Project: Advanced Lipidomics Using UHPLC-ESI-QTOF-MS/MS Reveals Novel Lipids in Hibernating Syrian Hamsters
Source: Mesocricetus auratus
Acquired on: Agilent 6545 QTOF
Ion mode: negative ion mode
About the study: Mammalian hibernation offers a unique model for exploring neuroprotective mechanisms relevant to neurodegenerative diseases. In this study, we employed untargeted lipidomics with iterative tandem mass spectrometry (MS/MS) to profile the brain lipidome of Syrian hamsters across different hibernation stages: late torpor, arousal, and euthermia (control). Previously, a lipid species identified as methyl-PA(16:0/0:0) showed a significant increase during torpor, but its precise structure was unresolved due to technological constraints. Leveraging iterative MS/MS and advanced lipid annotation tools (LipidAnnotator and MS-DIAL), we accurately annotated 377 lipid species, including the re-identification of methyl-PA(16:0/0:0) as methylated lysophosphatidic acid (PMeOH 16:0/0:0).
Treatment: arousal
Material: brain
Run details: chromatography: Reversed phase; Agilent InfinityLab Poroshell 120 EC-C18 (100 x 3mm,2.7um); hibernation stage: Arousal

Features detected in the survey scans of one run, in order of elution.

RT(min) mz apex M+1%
11.79 205.159 8.8e2 -
11.80 702.543 5.2e3 -
11.80 305.022 4.6e3 -
11.80 802.574 2.8e3 59
11.80 667.562 2.6e3 37
11.80 970.717 2.0e3 70
11.80 784.547 1.6e3 -
11.80 522.276 1.5e3 -
11.80 640.545 1.3e3 -
11.80 633.364 1.2e3 -
11.80 551.027 9.9e2 -
11.80 232.169 9.1e2 -
11.80 828.591 8.1e2 -
11.81 1313.297 4.1e3 99
11.81 868.686 3.2e3 52
11.81 142.019 2.1e3 -
11.81 132.922 1.4e3 -
11.81 694.595 6.9e2 -
11.81 974.568 4.5e3 59
11.81 703.507 4.5e3 52
11.81 869.635 3.1e3 -
11.81 693.577 1.3e3 -
11.81 157.122 1.1e3 -
11.82 213.058 5.3e3 -
11.82 856.642 4.6e3 -
11.82 848.638 3.9e3 -
11.82 875.656 3.1e3 53
11.82 928.670 3.1e3 50
11.82 1056.570 2.4e3 -
11.82 813.538 2.2e3 -
11.82 954.689 1.6e3 -
11.82 758.574 1.2e3 -
11.82 212.063 1.0e3 -
11.82 412.277 7.6e2 -
11.83 425.362 3.4e3 41
11.83 499.274 1.7e3 -
11.83 722.636 1.2e3 -
11.83 784.584 1.0e3 -
11.84 753.566 4.7e3 -
11.84 839.586 1.6e3 -
11.84 905.594 1.4e3 -
11.84 817.578 1.1e3 -
11.85 910.676 5.2e3 49
11.85 1080.900 4.7e3 63
11.85 1150.852 4.7e3 67
11.85 1082.914 4.6e3 58
11.85 1116.867 4.3e3 70
11.85 1136.837 4.2e3 75
11.85 1598.298 3.8e3 96
11.85 898.675 3.5e3 46
11.85 1130.883 3.1e3 75
11.85 956.702 2.8e3 51
11.85 1124.835 2.8e3 60
11.85 1090.849 2.6e3 59
11.85 934.664 2.3e3 54
11.85 1054.884 2.2e3 77
11.85 880.570 2.2e3 -
11.85 930.686 2.1e3 56
11.85 916.671 1.9e3 55
11.85 1103.730 1.9e3 85
11.85 1144.898 1.7e3 -
11.85 926.701 1.6e3 -
11.85 1510.155 1.5e3 94
11.85 1636.231 1.4e3 90
11.85 923.687 1.3e3 -
11.85 440.382 9.4e2 -
11.85 1102.852 4.7e3 64
11.85 1164.868 3.1e3 83
11.85 1076.836 2.6e3 68
11.85 1646.296 2.3e3 113
11.85 1110.821 2.2e3 -
11.85 1672.311 2.0e3 123
11.85 1662.247 1.7e3 112
11.85 952.723 1.6e3 83
11.85 914.687 1.5e3 56
11.85 1604.240 1.2e3 -
11.86 904.589 2.9e3 -
11.86 640.584 2.4e3 -
11.86 1129.746 2.2e3 81
11.86 982.655 1.9e3 62
11.86 878.577 1.6e3 -
11.86 610.576 1.3e3 -
11.86 468.412 1.0e3 -
11.86 221.153 1.0e3 -
11.87 822.602 4.3e3 46
11.87 962.651 3.5e3 62
11.87 439.378 3.1e3 -
11.87 253.076 2.7e3 -
11.87 599.344 2.6e3 -
11.87 943.645 2.2e3 67
11.87 221.048 2.0e3 -
11.87 179.055 1.9e3 -
11.87 907.589 1.7e3 -
11.87 916.625 1.5e3 -
11.87 383.173 1.1e3 -
11.88 1044.654 3.2e3 59
11.88 918.670 2.6e3 -
11.88 389.290 2.0e3 -
11.88 839.554 1.8e3 -
11.88 601.342 1.7e3 -
11.88 501.270 1.4e3 -
11.88 1130.691 1.2e3 -
11.88 454.397 1.2e3 -
11.88 253.216 1.1e3 -
11.88 934.568 8.9e2 -
11.89 629.491 4.9e3 42
11.89 1000.584 4.5e3 59
11.89 832.642 4.4e3 65
11.89 319.230 2.9e3 -
11.89 675.541 2.3e3 68
11.89 1082.586 2.1e3 62
11.89 1152.672 2.0e3 80
11.89 830.672 1.9e3 60
11.89 1194.661 1.5e3 -
11.89 121.029 1.0e3 -
11.89 1126.657 8.5e2 -
11.89 759.498 7.8e2 -
11.90 303.231 4.8e3 -
11.90 850.675 3.9e3 57
11.90 521.273 3.0e3 -
11.90 899.771 2.9e3 60
11.90 927.801 2.8e3 48
11.90 856.686 2.5e3 58
11.90 691.552 2.3e3 53
11.90 648.285 1.9e3 -
11.90 856.605 1.8e3 -
11.90 340.329 1.8e3 -
11.90 740.639 1.6e3 -
11.90 843.596 1.6e3 -
11.90 663.525 1.4e3 -
11.90 441.260 1.3e3 -
11.90 127.054 1.2e3 -
11.90 606.480 1.0e3 -
11.90 417.321 5.1e3 29
11.90 876.837 4.2e3 51
11.90 419.301 4.0e3 40
11.90 523.330 3.7e3 42
11.90 437.290 3.1e3 -
11.90 676.598 2.8e3 -
11.90 752.549 2.8e3 -
11.90 724.518 2.7e3 70
11.90 689.541 2.0e3 -
11.90 638.573 1.8e3 -
11.90 674.492 1.6e3 -
11.90 415.306 1.5e3 -
11.90 419.239 1.4e3 -
11.90 443.257 1.3e3 -
11.90 635.524 1.3e3 -
11.90 803.644 1.3e3 -
11.91 944.596 4.9e3 48
11.91 848.806 2.8e3 55
11.91 1413.335 2.8e3 109
11.91 1026.600 2.1e3 60
11.91 519.369 1.6e3 -
11.91 771.456 1.4e3 -
11.91 697.543 1.2e3 -
11.91 533.387 1.1e3 -
11.91 483.311 1.0e3 -
11.91 865.578 9.4e2 -
11.91 668.591 9.2e2 -
11.91 543.477 8.7e2 -
11.92 732.575 4.3e3 43
11.92 482.321 3.5e3 -
11.92 508.356 3.5e3 -
11.92 618.581 2.6e3 56
11.92 636.591 2.2e3 59
11.92 890.591 2.0e3 -
11.92 888.595 1.9e3 -
11.92 1114.695 1.8e3 -
11.92 593.408 1.7e3 -
11.92 1008.652 1.3e3 -
11.92 792.591 1.0e3 -
11.93 1054.675 5.0e3 63
11.93 940.619 4.1e3 74
11.93 972.671 3.4e3 60
11.93 1092.937 2.3e3 77
11.93 1064.906 2.1e3 59
11.93 1136.677 2.1e3 -
11.93 493.337 1.8e3 -
11.93 896.643 1.8e3 69
11.93 809.582 1.6e3 -
11.93 1178.666 1.5e3 -
11.93 929.648 1.5e3 -
11.93 1006.676 1.3e3 -
11.93 928.675 1.2e3 -
11.93 752.611 1.1e3 -
11.93 407.186 9.8e2 -
11.94 624.571 3.6e3 -
11.94 1117.699 3.4e3 57
11.94 661.539 2.3e3 53
11.94 769.621 1.7e3 -
11.94 593.019 1.6e3 -
11.94 1199.702 1.5e3 -
11.94 600.347 1.3e3 -
11.94 483.303 1.1e3 -
11.94 525.330 1.1e3 -
11.94 429.013 8.4e2 -
11.95 339.325 5.6e3 -
11.95 453.393 3.1e3 -
11.95 625.563 1.7e3 -
